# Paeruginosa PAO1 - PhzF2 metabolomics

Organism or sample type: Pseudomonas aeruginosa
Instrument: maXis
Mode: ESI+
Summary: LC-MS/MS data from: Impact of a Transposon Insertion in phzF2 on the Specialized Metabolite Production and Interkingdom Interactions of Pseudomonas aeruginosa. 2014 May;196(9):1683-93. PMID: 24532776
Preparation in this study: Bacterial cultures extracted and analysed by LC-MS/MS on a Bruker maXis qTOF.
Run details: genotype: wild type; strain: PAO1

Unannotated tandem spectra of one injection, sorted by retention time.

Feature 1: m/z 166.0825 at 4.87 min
Peak m/z: 91.0538; 93.0707; 102.0472; 103.0541; 104.0573; 107.0490; 118.0667; 120.0808; 121.0850
Relative: 7; 6; 5; 100; 19; 3; 4; 69; 11

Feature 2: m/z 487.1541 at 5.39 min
Peak m/z: 85.0275; 97.0243; 99.0438; 105.0164; 109.0281; 115.0399; 116.0316; 120.0813; 127.0404; 128.0436; 133.0293; 145.0501; 146.0512; 150.0547; 159.0794; 163.0612; 165.0710; 166.0849; 168.0606; 229.0070; 236.9984; 249.0776; 257.0198; 259.0800; 269.0641; 270.1840; 272.0666; 275.1781; 277.0056; 289.0911; 317.1102; 343.2200; 351.0219; 352.0397; 353.1000; 355.1355
Relative: 11; 8; 11; 9; 13; 10; 8; 10; 56; 9; 9; 100; 15; 8; 9; 31; 8; 17; 8; 9; 12; 8; 9; 9; 10; 8; 17; 8; 7; 9; 8; 8; 9; 8; 8; 8

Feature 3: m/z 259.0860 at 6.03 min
Peak m/z: 84.0458; 97.0293; 97.9900; 102.0566; 105.0165; 123.0575; 129.1010; 130.0506; 130.0823; 131.0526; 132.1032; 136.0397; 139.9897; 144.9810; 146.0460; 151.1310; 168.1032; 172.0148; 186.0356; 190.0273; 232.9296
Relative: 4; 5; 4; 4; 4; 4; 6; 100; 3; 13; 18; 4; 5; 4; 4; 4; 3; 4; 4; 4; 5

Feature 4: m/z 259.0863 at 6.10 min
Peak m/z: 102.0545; 121.9948; 130.0506; 131.0528; 132.0546; 132.1036; 137.0317; 144.9570; 168.0143; 171.0953; 172.0199; 186.0382; 190.9822; 198.9782
Relative: 4; 5; 100; 12; 11; 29; 4; 4; 4; 4; 3; 5; 4; 4

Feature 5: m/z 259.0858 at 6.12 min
Peak m/z: 97.0631; 98.9726; 102.0585; 107.0496; 114.0588; 126.9769; 130.0499; 130.0855; 131.0352; 131.0527; 132.1028; 133.1057; 143.9938; 152.9894; 186.0301
Relative: 5; 4; 5; 5; 4; 5; 100; 5; 5; 11; 47; 4; 5; 9; 5

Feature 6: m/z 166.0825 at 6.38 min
Peak m/z: 91.0554; 92.0559; 93.0691; 94.0678; 97.0298; 102.0461; 103.0546; 104.0580; 105.0613; 107.0473; 108.0518; 115.0528; 118.0647; 119.0740; 120.0806; 121.0835
Relative: 11; 4; 5; 6; 5; 6; 100; 17; 5; 3; 8; 4; 14; 5; 76; 10

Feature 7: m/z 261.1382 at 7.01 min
Peak m/z: 47.0705; 91.0453; 130.0506; 131.0542; 132.1026; 133.1062; 140.0084; 142.0509; 174.0338; 213.1246
Relative: 3; 4; 27; 5; 100; 10; 3; 3; 3; 3

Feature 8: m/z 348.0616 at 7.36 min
Peak m/z: 97.0277; 98.9829; 115.0760; 136.0621; 137.0641; 138.0295; 143.0193; 209.0885; 286.1165
Relative: 5; 13; 5; 100; 16; 5; 5; 5; 5

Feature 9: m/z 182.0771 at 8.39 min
Peak m/z: 91.0545; 92.0583; 94.0658; 95.0491; 96.0506; 97.9673; 103.0530; 107.0495; 108.0540; 109.0659; 113.0101; 116.9694; 117.0562; 118.0652; 119.0497; 120.0547; 123.0067; 123.0446; 124.0476; 127.9737; 135.0691; 136.0761; 137.0772; 147.0487; 160.9709
Relative: 100; 8; 5; 49; 5; 4; 4; 29; 5; 24; 4; 8; 9; 21; 82; 15; 5; 63; 5; 6; 8; 40; 4; 9; 4

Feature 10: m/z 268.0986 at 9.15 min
Peak m/z: 97.0316; 119.0350; 120.0757; 132.9838; 134.9377; 135.0533; 136.0075; 136.0618; 137.0647; 146.9482; 154.0763; 160.9456; 165.0708; 167.0824; 176.0172; 185.0819; 190.0791
Relative: 5; 14; 6; 5; 5; 5; 6; 100; 16; 6; 6; 6; 5; 7; 6; 6; 6

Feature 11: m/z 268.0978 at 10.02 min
Peak m/z: 110.0731; 115.9608; 117.9986; 119.0325; 131.1081; 136.0620; 136.9316; 137.0678; 178.0784; 189.9834; 202.1519; 253.1360; 255.0251
Relative: 10; 6; 6; 5; 6; 100; 6; 22; 6; 7; 7; 7; 6

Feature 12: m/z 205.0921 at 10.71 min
Peak m/z: 73.9746; 98.9350; 98.9587; 103.0471; 112.9551; 115.0536; 116.0477; 116.0701; 117.0576; 118.0299; 118.0645; 119.0697; 130.0650; 132.0824; 142.0667; 143.0735; 144.0804; 144.1536; 145.0766; 146.0603; 147.0604; 155.0622; 156.0716; 156.9747; 159.0940; 162.0549; 162.9116; 170.0646
Relative: 6; 10; 7; 8; 6; 17; 7; 7; 13; 7; 100; 17; 26; 19; 18; 33; 12; 7; 7; 23; 6; 7; 6; 7; 8; 7; 6; 5

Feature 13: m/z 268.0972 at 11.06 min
Peak m/z: 115.9631; 119.0345; 120.0388; 136.0117; 136.0625; 136.1161; 137.0608; 140.0814; 178.0466; 205.0458; 207.0237
Relative: 3; 12; 4; 3; 100; 3; 12; 4; 3; 3; 3

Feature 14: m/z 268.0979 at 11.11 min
Peak m/z: 115.9631; 116.9738; 119.0354; 136.0622; 137.0639; 149.0699; 154.0216; 178.0651; 208.9162
Relative: 4; 4; 10; 100; 11; 4; 5; 4; 5

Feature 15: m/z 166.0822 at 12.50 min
Peak m/z: 91.0549; 92.0570; 93.0684; 100.9586; 102.0457; 103.0542; 104.0573; 105.0572; 107.0472; 119.0737; 120.0804; 121.0821; 121.9482
Relative: 8; 5; 6; 6; 10; 100; 20; 6; 6; 6; 93; 11; 6

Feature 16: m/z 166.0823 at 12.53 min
Peak m/z: 91.0525; 93.0684; 102.0467; 103.0546; 104.0565; 118.0635; 119.0739; 119.8711; 120.0806; 121.0830
Relative: 7; 6; 6; 100; 23; 8; 5; 6; 78; 9

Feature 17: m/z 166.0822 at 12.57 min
Peak m/z: 91.0564; 93.0733; 102.0458; 103.0542; 104.0591; 105.0572; 108.0539; 108.9279; 118.0648; 119.0725; 119.9300; 120.0811; 121.0846
Relative: 10; 6; 11; 100; 18; 5; 5; 5; 12; 7; 4; 84; 11

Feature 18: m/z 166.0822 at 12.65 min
Peak m/z: 91.0538; 93.0733; 102.0480; 103.0547; 104.0563; 105.0756; 118.9455; 119.0692; 119.9561; 120.0818; 121.0849; 121.9439; 123.0574
Relative: 6; 11; 6; 100; 8; 4; 5; 4; 5; 68; 8; 4; 5

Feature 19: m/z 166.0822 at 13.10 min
Peak m/z: 91.0537; 93.0677; 94.0755; 102.0486; 103.0110; 103.0548; 104.0583; 105.0553; 106.0583; 107.0466; 109.0131; 118.0647; 119.0708; 120.0808; 120.9710; 121.0839; 128.9361; 131.0536
Relative: 6; 7; 4; 6; 4; 100; 14; 3; 4; 4; 4; 8; 6; 70; 4; 7; 3; 4

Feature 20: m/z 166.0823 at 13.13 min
Peak m/z: 91.0542; 93.0690; 94.0678; 102.0465; 103.0551; 104.0592; 108.9715; 118.0668; 119.0736; 120.0806; 121.0879; 122.0867
Relative: 13; 5; 6; 8; 100; 12; 5; 12; 4; 98; 5; 5

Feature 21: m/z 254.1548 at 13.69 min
Peak m/z: 91.0568; 94.0659; 97.0848; 98.0607; 100.0736; 106.0648; 110.0722; 119.0484; 120.0803; 122.0959; 123.0456; 124.1208; 125.0712; 154.0737; 156.0718; 161.1073; 162.0652; 163.0946; 166.1343; 167.1191; 168.1210; 177.0954; 193.0984; 194.1306; 195.1131; 196.1192; 214.9576; 236.9342
Relative: 3; 3; 3; 17; 5; 3; 13; 5; 5; 7; 3; 3; 40; 8; 3; 3; 3; 4; 4; 57; 13; 3; 5; 3; 100; 21; 3; 3

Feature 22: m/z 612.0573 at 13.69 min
Peak m/z: 112.0511; 113.0534; 127.0404; 152.0590; 162.0685; 175.1295; 178.0581; 183.1504; 184.0718; 190.0644; 226.0859; 227.0667; 228.0693; 249.1280; 255.0982; 272.1685; 288.0400; 289.0344; 290.0432; 306.0503; 307.0535; 328.0380; 332.1927; 356.1595; 367.9996; 374.2341; 386.0136; 387.0229; 462.2959; 498.1866; 516.2554; 524.0601; 571.0667; 592.2479; 594.0784; 595.0600
Relative: 94; 23; 9; 6; 13; 6; 10; 6; 6; 13; 9; 13; 6; 6; 6; 7; 41; 13; 8; 100; 24; 7; 6; 6; 12; 6; 60; 9; 6; 7; 6; 7; 6; 6; 6; 9

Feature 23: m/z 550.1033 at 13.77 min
Peak m/z: 95.0223; 97.0279; 98.0274; 112.0508; 113.0534; 114.0377; 125.0396; 152.0579; 153.0570; 192.0390; 199.1495; 214.0192; 217.0997; 217.1203; 223.1503; 231.1014; 241.1583; 256.1345; 271.1361; 272.0668; 279.1341; 286.1642; 312.1110; 323.0905; 331.1932; 349.6860; 423.4641
Relative: 6; 12; 6; 100; 6; 3; 3; 23; 3; 4; 3; 3; 3; 4; 4; 3; 3; 3; 4; 3; 5; 3; 3; 4; 3; 3; 3

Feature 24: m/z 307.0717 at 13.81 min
Peak m/z: 96.0472; 97.0294; 135.0311; 136.0618; 137.0644; 152.0574; 153.0586; 250.0931
Relative: 4; 13; 20; 74; 9; 100; 6; 3

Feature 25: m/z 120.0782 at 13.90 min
Peak m/z: 64.0009; 91.0552; 94.0705; 102.0458; 103.0530; 104.0562; 105.0581; 117.0574; 118.0640; 120.0767
Relative: 7; 42; 9; 39; 100; 21; 10; 6; 19; 5

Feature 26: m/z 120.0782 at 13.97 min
Peak m/z: 91.0539; 92.0591; 93.0553; 102.0475; 103.0542; 104.0578; 118.0654; 120.0777
Relative: 21; 7; 8; 15; 100; 24; 32; 10

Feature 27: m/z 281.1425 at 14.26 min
Peak m/z: 91.0538; 103.0557; 107.0487; 108.0783; 110.0737; 112.0376; 114.0545; 116.0706; 118.9237; 119.0502; 120.0561; 120.0819; 122.0535; 123.0455; 124.0724; 127.0888; 130.0922; 135.9629; 136.0761; 137.0795; 138.1043; 142.1006; 144.0891; 147.0468; 153.0704; 165.0594; 166.0584; 166.0918; 166.1251; 168.0992; 176.0831; 196.1107; 197.1116; 205.0854; 218.0380; 234.1629
Relative: 27; 5; 6; 5; 6; 6; 6; 14; 6; 38; 8; 19; 6; 12; 5; 5; 6; 5; 100; 10; 7; 5; 6; 6; 6; 7; 8; 8; 7; 5; 6; 6; 6; 5; 7; 6

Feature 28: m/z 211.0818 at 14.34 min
Peak m/z: 132.0637; 144.0701; 168.0692; 169.0742; 182.0843; 183.0922; 184.0948; 192.0656; 193.0751; 196.0629; 197.0658
Relative: 3; 4; 100; 14; 10; 44; 11; 3; 4; 61; 10

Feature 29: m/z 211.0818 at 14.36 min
Peak m/z: 168.0686; 169.0721; 181.0757; 182.0852; 183.0914; 184.0949; 192.0673; 193.0764; 196.0636; 197.0672
Relative: 100; 10; 7; 10; 43; 6; 4; 4; 71; 7

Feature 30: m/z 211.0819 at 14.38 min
Peak m/z: 167.0619; 168.0687; 169.0718; 181.0761; 182.0847; 183.0915; 184.0937; 193.0747; 196.0640; 197.0675
Relative: 3; 100; 19; 4; 4; 29; 10; 4; 55; 7

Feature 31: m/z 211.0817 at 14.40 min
Peak m/z: 98.0607; 110.0826; 114.0461; 114.0928; 116.0487; 117.0576; 118.0666; 118.0839; 125.0639; 128.0569; 129.0710; 141.0564; 142.0509; 144.0677; 153.0680; 163.0868; 165.0505; 167.0724; 168.0696; 169.0736; 169.1036; 181.0764; 182.0845; 183.0923; 183.1502; 184.0936; 185.0684; 186.9396; 188.9978; 192.0700; 193.0774; 196.0637; 197.0639
Relative: 4; 4; 4; 4; 9; 4; 4; 4; 4; 4; 3; 6; 5; 4; 4; 4; 3; 3; 100; 29; 4; 8; 11; 61; 5; 5; 3; 3; 4; 5; 4; 49; 8

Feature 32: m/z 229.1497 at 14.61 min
Peak m/z: 97.9662; 98.9606; 104.9898; 110.0753; 111.0485; 116.0709; 117.0749; 118.9367; 121.0785; 125.0713; 126.0308; 126.0598; 129.1030; 130.0831; 132.1002; 133.0458; 141.0549; 143.0004; 149.1086; 152.1395; 153.1024; 164.0964; 181.1026; 182.1015
Relative: 4; 4; 4; 5; 4; 100; 11; 4; 3; 13; 4; 4; 4; 4; 7; 4; 5; 4; 5; 5; 3; 3; 4; 3

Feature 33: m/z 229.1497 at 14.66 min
Peak m/z: 76.8773; 97.0747; 98.0252; 98.0626; 105.0713; 111.9892; 113.1067; 115.8409; 115.9629; 116.0705; 117.0776; 118.0797; 124.0253; 125.0710; 126.0374; 126.0821; 130.0583; 135.0948; 138.1276; 141.1060; 153.1048; 163.9435; 165.1423; 165.9687; 166.0993; 170.9287; 180.0471; 181.0971; 182.1003
Relative: 5; 6; 5; 5; 6; 4; 5; 5; 5; 100; 12; 5; 5; 7; 6; 5; 5; 6; 4; 10; 4; 5; 5; 5; 5; 5; 5; 13; 5

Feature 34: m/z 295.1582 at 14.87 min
Peak m/z: 97.0688; 103.0571; 108.0847; 111.0778; 112.0754; 115.9596; 117.0748; 119.0342; 120.0801; 120.9576; 124.0740; 129.1020; 132.0773; 136.0632; 137.0448; 137.0780; 149.0514; 151.0915; 155.1216; 156.9877; 157.1041; 158.0926; 164.0958; 165.0972; 170.0567; 174.0573; 184.1004; 186.1004; 198.1122; 201.0082; 207.0320; 211.1060; 219.1168; 227.1149; 271.1356; 272.1680
Relative: 4; 4; 4; 4; 6; 3; 4; 9; 14; 5; 4; 12; 3; 100; 7; 4; 4; 4; 5; 4; 5; 4; 7; 6; 4; 4; 4; 4; 5; 4; 4; 4; 6; 4; 4; 4

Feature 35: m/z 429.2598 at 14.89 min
Peak m/z: 110.0706; 113.0374; 115.0846; 116.0721; 125.0682; 126.0687; 128.0725; 128.1040; 129.1025; 130.0504; 136.0733; 145.0583; 149.0454; 152.0743; 155.0809; 185.0604; 187.0727; 187.1140; 187.1461; 199.1803; 200.1812; 203.1031; 204.1112; 211.1448; 212.1039; 215.1439; 217.1244; 218.1230; 229.1542; 264.1095; 272.1822; 276.1517; 285.1588; 299.1055; 319.1632; 345.1046
Relative: 11; 9; 9; 8; 8; 8; 8; 8; 33; 9; 9; 9; 8; 9; 8; 8; 12; 8; 8; 14; 12; 100; 26; 8; 11; 12; 9; 8; 27; 8; 8; 8; 8; 8; 8; 8

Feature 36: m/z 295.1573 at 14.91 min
Peak m/z: 107.0618; 119.0351; 120.0788; 136.0622; 145.0717; 146.0265; 146.0433; 163.1197; 164.0934; 165.0553; 182.0833; 187.1190; 201.0534
Relative: 3; 10; 12; 100; 3; 3; 3; 3; 18; 7; 5; 5; 3

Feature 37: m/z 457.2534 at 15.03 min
Peak m/z: 102.0544; 110.0718; 129.1021; 130.1043; 132.1008; 133.1077; 135.0926; 137.0711; 143.1145; 148.0204; 153.1000; 155.1241; 156.0741; 160.0463; 172.1085; 175.1135; 176.1280; 184.0708; 185.1655; 187.1420; 195.1193; 199.1081; 213.1597; 215.1001; 228.1280; 229.1573; 241.1610; 245.1122; 246.1173; 262.1003; 286.1570; 297.1487; 304.1197; 339.2089; 393.1734; 402.2273
Relative: 9; 23; 22; 10; 9; 12; 9; 15; 9; 9; 9; 9; 13; 10; 14; 9; 9; 9; 25; 12; 9; 14; 16; 9; 15; 21; 14; 100; 15; 9; 9; 16; 9; 9; 9; 11

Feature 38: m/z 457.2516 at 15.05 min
Peak m/z: 110.0714; 111.0967; 120.0627; 120.0813; 129.0827; 129.1025; 132.0774; 136.0748; 141.0683; 148.0598; 157.1002; 183.1474; 185.1660; 187.1084; 201.1273; 202.0868; 209.0987; 210.0961; 211.1110; 215.1048; 229.1559; 245.1133; 246.0146; 246.1158; 251.1119; 258.1557; 285.0548; 294.1093; 296.1589; 313.1565; 336.1068; 356.1027; 366.1422; 369.1630; 381.1778; 383.2459
Relative: 9; 7; 6; 10; 6; 15; 6; 9; 6; 15; 7; 12; 27; 20; 10; 7; 9; 6; 6; 7; 23; 100; 6; 14; 8; 7; 6; 10; 6; 6; 7; 6; 7; 10; 6; 7

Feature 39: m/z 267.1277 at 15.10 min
Peak m/z: 93.0694; 95.0596; 100.0735; 103.0522; 107.0474; 117.0856; 119.0734; 120.0809; 121.0846; 128.0321; 130.0696; 131.0497; 140.0060; 146.0574; 149.9962; 150.0592; 152.1469; 155.1514; 158.0966; 159.0909; 163.0487; 165.1092; 166.0871; 169.0906; 176.0120; 176.1069; 177.0714; 185.1063; 203.1282; 206.9177; 222.1591; 228.1201; 234.1204; 238.0800
Relative: 6; 5; 5; 4; 10; 6; 7; 100; 23; 5; 5; 14; 5; 23; 6; 4; 7; 5; 5; 7; 5; 7; 10; 5; 5; 6; 6; 5; 5; 5; 5; 5; 5; 5

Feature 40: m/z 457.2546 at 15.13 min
Peak m/z: 76.0428; 110.0713; 112.0903; 120.0790; 128.0677; 129.0646; 129.1006; 132.0979; 134.0430; 136.0766; 137.1060; 148.0597; 171.1498; 184.1162; 185.1650; 199.0678; 205.0883; 209.0857; 209.1432; 215.1147; 215.1390; 229.1063; 231.1037; 245.1134; 246.1210; 259.1566; 282.1382; 311.1120; 313.1952; 327.2385; 330.6718; 358.1933; 359.2013; 387.1758; 396.7061; 415.2060
Relative: 8; 9; 10; 11; 7; 12; 9; 8; 7; 8; 7; 7; 7; 8; 26; 12; 7; 7; 8; 9; 20; 11; 15; 100; 20; 8; 9; 7; 7; 8; 9; 19; 8; 8; 7; 7
